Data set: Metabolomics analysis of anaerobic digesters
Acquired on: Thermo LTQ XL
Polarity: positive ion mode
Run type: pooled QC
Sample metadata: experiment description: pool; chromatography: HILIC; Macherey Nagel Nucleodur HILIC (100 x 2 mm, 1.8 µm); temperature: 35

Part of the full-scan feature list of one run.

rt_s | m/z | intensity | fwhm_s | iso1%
560 | 391.284 | 9.8e3 | 11 | -
560 | 286.044 | 9.2e3 | 21 | -
560 | 164.079 | 9.2e3 | 24 | -
560 | 363.162 | 8.8e3 | 7 | -
560 | 164.140 | 8.6e3 | 30 | -
561 | 88.075 | 1.5e5 | 24 | -
561 | 136.940 | 1.1e5 | 45 | -
561 | 325.073 | 5.9e4 | 21 | -
561 | 304.063 | 3.6e4 | 12 | -
561 | 286.123 | 2.5e4 | 8 | -
561 | 320.181 | 1.4e4 | 18 | -
561 | 281.127 | 1.1e4 | 10 | -
561 | 309.097 | 1.1e4 | 9 | -
561 | 310.091 | 8.3e3 | 17 | -
562 | 287.036 | 1.1e5 | 12 | 8
562 | 268.096 | 5.5e4 | 4 | 17
562 | 164.105 | 4.1e4 | 4 | -
562 | 138.938 | 1.6e4 | 25 | -
562 | 260.044 | 1.6e4 | 13 | -
563 | 120.966 | 2.3e4 | 45 | -
563 | 223.074 | 2.2e4 | 10 | -
563 | 286.098 | 1.8e4 | 8 | -
563 | 241.049 | 1.4e4 | 26 | -
563 | 523.301 | 1.0e4 | 10 | -
563 | 100.112 | 8.2e3 | 4 | -
564 | 60.044 | 3.4e5 | 13 | -
564 | 158.996 | 6.7e4 | 55 | -
564 | 316.985 | 1.5e4 | 51 | -
564 | 180.978 | 1.4e4 | 53 | -
565 | 165.109 | 2.0e5 | 14 | -
565 | 64.015 | 1.2e5 | 45 | -
565 | 170.128 | 8.3e4 | 29 | -
565 | 286.108 | 6.5e4 | 8 | -
565 | 286.121 | 4.8e4 | 21 | -
565 | 218.033 | 3.2e4 | 62 | -
565 | 201.026 | 2.9e4 | 54 | -
565 | 77.071 | 1.1e4 | 9 | -
565 | 354.941 | 1.0e4 | 29 | -
565 | 104.107 | 9.6e3 | 11 | -
565 | 297.965 | 8.9e3 | 12 | -
566 | 326.067 | 4.7e4 | 26 | -
566 | 268.103 | 3.7e4 | 42 | -
566 | 423.162 | 1.9e4 | 14 | -
566 | 204.015 | 1.3e4 | 55 | -
566 | 324.063 | 1.3e4 | 6 | -
566 | 81.044 | 8.6e3 | 17 | -
566 | 214.083 | 8.2e3 | 12 | -
567 | 219.134 | 5.9e4 | 20 | -
567 | 199.001 | 1.3e4 | 19 | -
567 | 435.251 | 1.2e4 | 17 | -
567 | 86.096 | 1.0e4 | 12 | -
567 | 223.074 | 2.0e4 | 10 | -
567 | 687.432 | 1.8e4 | 30 | 56
567 | 286.138 | 8.4e3 | 9 | -
568 | 88.075 | 2.0e5 | 61 | -
569 | 81.988 | 3.2e4 | 21 | -
569 | 286.130 | 1.3e4 | 4 | -
569 | 83.060 | 8.8e3 | 26 | -
569 | 306.264 | 8.0e3 | 4 | -
570 | 219.017 | 6.5e4 | 52 | -
570 | 364.284 | 2.6e4 | 12 | 31
570 | 709.445 | 1.3e4 | 16 | -
570 | 673.417 | 1.2e4 | 13 | -
570 | 289.109 | 1.1e4 | 4 | -
571 | 118.086 | 2.7e5 | 5 | -
571 | 430.302 | 2.8e4 | 13 | -
571 | 410.204 | 9.6e3 | 10 | -
572 | 165.109 | 2.3e5 | 4 | 5
572 | 274.176 | 1.9e4 | 18 | -
572 | 467.189 | 1.5e4 | 6 | -
572 | 114.091 | 1.4e4 | 38 | -
572 | 158.985 | 9.8e3 | 28 | -
572 | 220.137 | 7.9e3 | 13 | -
573 | 719.911 | 1.3e4 | 13 | -
573 | 730.373 | 9.1e3 | 11 | -
574 | 203.139 | 1.4e5 | 12 | -
574 | 305.047 | 1.3e5 | 17 | 8
574 | 325.073 | 8.6e4 | 13 | -
574 | 384.082 | 2.9e4 | 40 | -
574 | 343.003 | 2.5e4 | 14 | -
574 | 416.286 | 8.4e3 | 5 | -
575 | 130.159 | 2.6e5 | 28 | -
575 | 74.096 | 2.2e5 | 36 | -
575 | 192.141 | 1.0e5 | 59 | -
575 | 370.014 | 3.9e4 | 14 | -
575 | 268.096 | 3.8e4 | 22 | -
575 | 256.973 | 1.9e4 | 33 | -
575 | 222.152 | 1.3e4 | 12 | -
575 | 123.091 | 1.7e5 | 22 | 8
575 | 81.988 | 3.6e4 | 16 | -
575 | 478.974 | 8.3e3 | 17 | -
576 | 322.073 | 6.9e4 | 17 | 14
576 | 349.084 | 4.7e4 | 14 | -
576 | 145.108 | 3.6e4 | 8 | -
576 | 212.086 | 3.2e4 | 25 | -
576 | 72.080 | 2.4e4 | 12 | -
576 | 511.214 | 2.0e4 | 9 | -
576 | 120.966 | 1.6e4 | 12 | -
576 | 525.866 | 1.2e4 | 19 | -
577 | 220.075 | 1.5e4 | 14 | -
578 | 316.063 | 3.1e4 | 14 | -
578 | 164.120 | 1.8e4 | 20 | -
578 | 269.098 | 1.5e4 | 5 | -
578 | 310.092 | 1.4e4 | 9 | -
578 | 286.139 | 1.1e4 | 4 | -
578 | 256.964 | 9.7e3 | 11 | -
578 | 98.975 | 8.9e3 | 26 | -
578 | 144.982 | 7.8e3 | 9 | -
579 | 60.044 | 3.2e5 | 5 | -
579 | 345.170 | 2.7e4 | 21 | -
579 | 260.044 | 2.2e4 | 21 | -
579 | 221.095 | 1.1e4 | 13 | -
579 | 763.936 | 8.8e3 | 10 | -
580 | 332.058 | 3.7e5 | 14 | 8
580 | 326.067 | 5.7e4 | 17 | -
580 | 207.159 | 1.4e4 | 53 | -
580 | 731.458 | 1.1e4 | 11 | -
582 | 165.109 | 3.1e5 | 10 | -
582 | 60.044 | 2.8e5 | 5 | -
583 | 334.053 | 2.7e4 | 14 | -
583 | 593.200 | 1.3e4 | 21 | -
583 | 205.118 | 1.2e4 | 12 | -
583 | 80.993 | 1.2e4 | 6 | -
583 | 75.099 | 7.9e3 | 7 | -
584 | 130.159 | 2.6e5 | 15 | -
584 | 189.123 | 7.7e4 | 9 | -
584 | 224.070 | 5.0e4 | 14 | -
584 | 260.160 | 3.7e4 | 13 | -
584 | 158.012 | 2.4e4 | 18 | -
584 | 183.047 | 1.9e4 | 5 | -
584 | 164.080 | 1.6e4 | 15 | -
584 | 246.145 | 1.4e4 | 7 | -
584 | 112.895 | 1.1e4 | 7 | -
584 | 308.095 | 1.2e5 | 37 | -
584 | 299.036 | 1.1e4 | 11 | -
585 | 214.084 | 1.0e4 | 5 | -
585 | 158.985 | 9.4e3 | 19 | -
585 | 182.031 | 8.2e3 | 8 | -
586 | 74.096 | 1.5e5 | 10 | -
586 | 178.125 | 5.2e4 | 26 | -
586 | 609.175 | 4.5e4 | 16 | -
586 | 247.057 | 3.5e4 | 8 | -
587 | 263.178 | 1.1e5 | 4 | -
587 | 281.189 | 7.2e4 | 4 | -
587 | 330.151 | 5.9e4 | 7 | -
587 | 197.059 | 5.1e4 | 12 | -
587 | 146.099 | 1.6e4 | 30 | -
587 | 269.100 | 1.6e4 | 12 | -
588 | 449.216 | 1.1e5 | 4 | 16
588 | 571.219 | 1.5e4 | 9 | -
588 | 508.324 | 1.2e4 | 7 | -
589 | 289.112 | 2.0e4 | 32 | -
589 | 286.092 | 1.5e4 | 7 | -
589 | 146.099 | 1.3e4 | 5 | -
590 | 286.099 | 3.2e4 | 12 | -
590 | 286.129 | 2.4e4 | 18 | -
590 | 286.095 | 1.8e4 | 25 | -
590 | 222.112 | 1.4e4 | 6 | -
590 | 286.134 | 1.4e4 | 5 | -
590 | 77.071 | 1.2e4 | 13 | -
590 | 391.284 | 9.8e3 | 21 | -
591 | 343.019 | 2.1e4 | 5 | -
591 | 199.180 | 1.2e4 | 42 | -
591 | 194.678 | 1.0e4 | 38 | -
591 | 286.130 | 1.6e4 | 6 | -
591 | 361.121 | 1.4e4 | 9 | -
591 | 115.086 | 1.4e4 | 12 | -
592 | 303.050 | 5.6e4 | 19 | -
592 | 320.075 | 2.2e4 | 11 | -
592 | 319.928 | 1.4e4 | 16 | -
594 | 303.076 | 2.0e5 | 19 | -
594 | 303.056 | 1.5e5 | 4 | -
594 | 320.103 | 8.8e4 | 18 | -
594 | 320.084 | 6.4e4 | 11 | -
594 | 303.090 | 4.0e4 | 13 | -
594 | 302.915 | 3.5e4 | 19 | -
594 | 303.038 | 2.6e4 | 14 | -
594 | 146.093 | 2.5e4 | 15 | -
594 | 301.847 | 8.2e3 | 7 | -
595 | 307.059 | 2.7e4 | 13 | -
595 | 268.082 | 1.2e4 | 8 | -
596 | 630.668 | 3.5e4 | 10 | 60
596 | 613.641 | 2.9e4 | 8 | -
596 | 622.655 | 2.0e4 | 4 | -
596 | 306.075 | 1.9e4 | 19 | -
596 | 82.096 | 1.5e4 | 4 | -
596 | 641.132 | 1.2e4 | 8 | -
598 | 303.081 | 4.9e4 | 11 | -
598 | 303.110 | 1.7e4 | 10 | -
599 | 305.071 | 1.7e5 | 19 | -
599 | 321.090 | 4.8e4 | 15 | -
599 | 131.162 | 1.6e4 | 79 | -
599 | 625.153 | 1.1e4 | 10 | -
599 | 303.061 | 1.4e5 | 10 | -
599 | 286.108 | 5.4e4 | 15 | -
599 | 320.176 | 1.7e4 | 13 | -
599 | 286.044 | 1.3e4 | 15 | -
599 | 286.183 | 1.2e4 | 11 | -
600 | 303.053 | 6.8e4 | 20 | -
600 | 268.097 | 6.1e4 | 5 | -
600 | 289.113 | 2.3e4 | 21 | -
600 | 270.093 | 1.5e4 | 23 | -
601 | 303.074 | 1.9e5 | 19 | -
601 | 303.084 | 6.5e4 | 15 | -
601 | 320.112 | 2.8e4 | 20 | -
601 | 320.077 | 2.4e4 | 18 | -
601 | 362.105 | 1.5e4 | 16 | -
601 | 305.055 | 1.3e4 | 5 | -
602 | 303.108 | 2.4e4 | 15 | -
602 | 305.057 | 2.1e4 | 12 | -
602 | 320.080 | 2.1e4 | 18 | -
603 | 286.135 | 1.5e4 | 15 | -
603 | 303.000 | 1.0e4 | 7 | -
604 | 268.103 | 1.2e5 | 31 | 13
604 | 303.094 | 3.0e4 | 17 | -
604 | 286.126 | 2.6e4 | 27 | -
604 | 286.098 | 2.6e4 | 9 | -
604 | 144.101 | 2.0e4 | 24 | -
604 | 303.020 | 1.8e4 | 11 | -
604 | 303.113 | 1.7e4 | 21 | -
604 | 571.167 | 1.7e4 | 14 | -
605 | 303.097 | 1.9e4 | 7 | -
605 | 279.159 | 1.5e4 | 34 | -
606 | 370.295 | 2.4e4 | 26 | -
606 | 151.096 | 1.4e4 | 28 | -
606 | 458.347 | 1.2e4 | 19 | -
606 | 229.154 | 2.7e4 | 10 | -
606 | 414.321 | 1.7e4 | 19 | -
606 | 268.083 | 1.1e4 | 4 | -
606 | 401.036 | 7.9e3 | 5 | -
607 | 364.091 | 2.9e4 | 26 | -
607 | 343.020 | 1.5e4 | 28 | -
607 | 199.180 | 1.2e4 | 9 | -
608 | 572.159 | 1.5e4 | 5 | -
609 | 286.130 | 2.5e4 | 10 | -
609 | 643.084 | 2.3e4 | 19 | -
609 | 382.041 | 2.1e4 | 34 | -
609 | 285.973 | 1.3e4 | 52 | -
610 | 341.023 | 3.3e5 | 24 | 8
610 | 269.101 | 1.7e4 | 32 | -
610 | 104.107 | 7.8e3 | 11 | -
611 | 570.163 | 6.3e4 | 29 | -
611 | 260.160 | 1.2e4 | 12 | -
611 | 77.071 | 9.6e3 | 9 | -
611 | 195.052 | 8.3e3 | 10 | -
613 | 277.052 | 4.3e4 | 15 | -
613 | 165.107 | 2.5e4 | 12 | -
613 | 553.209 | 2.0e4 | 19 | -
613 | 343.022 | 1.9e4 | 11 | -
613 | 119.089 | 1.8e4 | 24 | -
614 | 449.216 | 2.3e5 | 12 | 15
614 | 116.070 | 1.6e5 | 4 | -
614 | 345.170 | 1.2e5 | 13 | -
614 | 263.178 | 5.7e4 | 13 | 14
614 | 286.106 | 5.2e4 | 14 | -
614 | 281.189 | 4.4e4 | 12 | -
614 | 246.206 | 2.9e4 | 14 | -
614 | 305.087 | 2.2e4 | 13 | -
614 | 450.213 | 1.5e4 | 9 | -
614 | 256.939 | 9.3e3 | 19 | -
614 | 346.163 | 8.2e4 | 12 | 19
614 | 401.177 | 8.2e4 | 8 | -
614 | 325.072 | 4.6e4 | 7 | -
614 | 101.071 | 4.0e4 | 16 | -
614 | 150.094 | 1.7e4 | 5 | -
615 | 330.151 | 5.3e4 | 11 | -
615 | 204.141 | 2.5e4 | 13 | -
615 | 571.220 | 2.1e4 | 17 | -
615 | 146.099 | 1.7e4 | 19 | -
615 | 222.112 | 1.0e4 | 11 | -
616 | 192.141 | 1.0e5 | 18 | -
616 | 242.087 | 3.0e4 | 14 | -
616 | 164.171 | 2.7e4 | 20 | -
616 | 226.122 | 2.1e4 | 16 | -
616 | 451.212 | 2.0e4 | 12 | -
616 | 164.123 | 1.7e4 | 9 | -
616 | 60.063 | 1.5e4 | 18 | -
616 | 222.151 | 1.4e4 | 16 | -
616 | 306.264 | 1.1e4 | 8 | -
616 | 514.260 | 8.5e3 | 6 | -
617 | 116.070 | 2.5e5 | 6 | 4
617 | 123.091 | 1.7e5 | 15 | 7
617 | 164.114 | 9.6e4 | 11 | -
617 | 286.108 | 5.6e4 | 11 | -
617 | 164.115 | 4.2e4 | 10 | -
617 | 384.082 | 1.5e4 | 10 | -
617 | 331.172 | 1.2e4 | 13 | -
617 | 120.966 | 9.9e3 | 7 | -
618 | 176.139 | 1.2e5 | 12 | 8
618 | 136.940 | 3.2e4 | 13 | -
618 | 286.100 | 3.0e4 | 6 | -
618 | 289.113 | 2.4e4 | 16 | -
618 | 378.980 | 1.7e4 | 13 | -
618 | 158.012 | 1.6e4 | 12 | -
618 | 402.180 | 1.5e4 | 5 | -
619 | 60.044 | 3.6e5 | 12 | -
619 | 325.072 | 8.3e4 | 5 | -
619 | 286.122 | 4.6e4 | 14 | -
619 | 132.102 | 1.7e4 | 6 | -
619 | 266.157 | 1.5e4 | 19 | -
620 | 64.015 | 2.1e5 | 4 | -
620 | 140.001 | 7.7e4 | 14 | -
620 | 219.017 | 3.7e4 | 21 | -
620 | 158.996 | 3.3e4 | 12 | -
620 | 150.094 | 2.3e4 | 10 | -
620 | 59.061 | 1.7e4 | 12 | -
621 | 609.175 | 9.0e4 | 9 | 28
621 | 268.097 | 7.0e4 | 23 | 13
621 | 181.028 | 6.5e4 | 16 | -
621 | 178.125 | 4.3e4 | 19 | -
621 | 288.117 | 4.2e4 | 33 | -
621 | 164.104 | 3.8e4 | 6 | -
621 | 164.118 | 3.3e4 | 15 | -
621 | 170.128 | 2.4e4 | 16 | -
621 | 260.044 | 1.1e4 | 11 | -
621 | 297.991 | 9.1e3 | 5 | -
622 | 196.952 | 2.0e4 | 12 | -
622 | 201.026 | 1.9e4 | 12 | -
622 | 246.144 | 1.9e4 | 12 | -
622 | 199.039 | 1.7e4 | 15 | -
622 | 345.164 | 1.6e4 | 8 | -
622 | 286.126 | 1.4e4 | 7 | -
622 | 268.082 | 1.1e4 | 12 | -
622 | 297.159 | 2.5e5 | 4 | -
622 | 104.992 | 9.4e4 | 3 | -
622 | 363.005 | 2.3e4 | 6 | -
622 | 81.987 | 2.2e4 | 17 | -
622 | 218.033 | 1.8e4 | 20 | -
622 | 567.027 | 1.4e4 | 10 | -
622 | 552.686 | 9.5e3 | 4 | -
623 | 541.165 | 4.7e4 | 4 | -
623 | 242.284 | 3.3e4 | 19 | -
623 | 212.087 | 2.9e4 | 13 | -
623 | 146.094 | 2.7e4 | 9 | -
623 | 114.091 | 1.6e4 | 7 | -
623 | 506.199 | 1.5e4 | 4 | -
624 | 120.966 | 3.0e5 | 4 | -
624 | 186.995 | 2.1e5 | 4 | -
624 | 239.101 | 1.1e5 | 11 | -
624 | 546.193 | 9.4e4 | 4 | -
624 | 180.978 | 6.1e4 | 16 | -
624 | 581.701 | 1.6e4 | 7 | -
624 | 515.160 | 1.4e4 | 5 | -
625 | 325.050 | 3.3e5 | 9 | 8
625 | 499.186 | 9.2e4 | 10 | 13
625 | 477.204 | 8.2e4 | 8 | 30
625 | 240.104 | 4.6e4 | 12 | -
625 | 240.999 | 2.3e4 | 12 | -
625 | 303.061 | 2.3e4 | 6 | -
625 | 563.147 | 2.2e4 | 5 | -
625 | 222.005 | 2.2e4 | 11 | -
625 | 261.210 | 1.1e4 | 4 | -
626 | 262.091 | 3.6e5 | 10 | -
626 | 593.201 | 1.7e5 | 5 | -
626 | 263.084 | 1.5e5 | 11 | -
626 | 140.068 | 1.4e5 | 8 | -
626 | 568.176 | 1.2e5 | 4 | -
626 | 299.044 | 1.1e5 | 8 | -
626 | 595.197 | 2.7e4 | 6 | -
626 | 386.073 | 2.4e4 | 5 | -
626 | 419.277 | 1.6e4 | 7 | -
627 | 347.032 | 1.2e5 | 10 | -
627 | 64.015 | 9.2e4 | 5 | -
627 | 521.167 | 5.8e4 | 10 | -
627 | 261.081 | 5.2e4 | 10 | -
627 | 543.149 | 5.2e4 | 9 | -
627 | 381.047 | 1.9e4 | 5 | -
627 | 585.130 | 1.8e4 | 5 | -
628 | 239.111 | 9.4e4 | 12 | -
628 | 239.099 | 7.3e4 | 8 | -
628 | 180.987 | 1.3e4 | 10 | -
629 | 331.081 | 5.9e4 | 4 | -
629 | 239.113 | 5.6e4 | 8 | -
629 | 369.014 | 5.0e4 | 17 | -
629 | 134.018 | 2.3e4 | 17 | -
629 | 346.052 | 2.2e4 | 4 | -
629 | 239.087 | 2.1e4 | 6 | -
629 | 82.945 | 3.1e4 | 8 | -
629 | 413.085 | 2.8e4 | 15 | -
630 | 65.012 | 2.5e4 | 10 | -
630 | 392.095 | 1.8e4 | 6 | -
631 | 447.076 | 3.6e5 | 11 | 10
631 | 261.094 | 6.5e4 | 14 | -
631 | 331.080 | 4.1e4 | 5 | -
631 | 590.159 | 3.3e4 | 8 | -
631 | 128.953 | 2.9e4 | 9 | -
631 | 341.029 | 2.6e4 | 7 | -
631 | 264.087 | 1.8e4 | 6 | -
632 | 186.999 | 2.2e5 | 25 | -
632 | 261.079 | 2.0e4 | 10 | -
633 | 104.976 | 7.6e4 | 9 | -
633 | 105.007 | 7.5e4 | 6 | -
633 | 351.010 | 3.3e4 | 4 | -
634 | 529.078 | 1.6e5 | 14 | 17
634 | 448.081 | 3.8e4 | 14 | -
634 | 104.966 | 1.7e4 | 6 | -
634 | 530.982 | 1.6e4 | 3 | -
635 | 611.082 | 1.0e5 | 11 | -
635 | 166.016 | 6.7e4 | 22 | -
635 | 186.987 | 6.0e4 | 17 | -
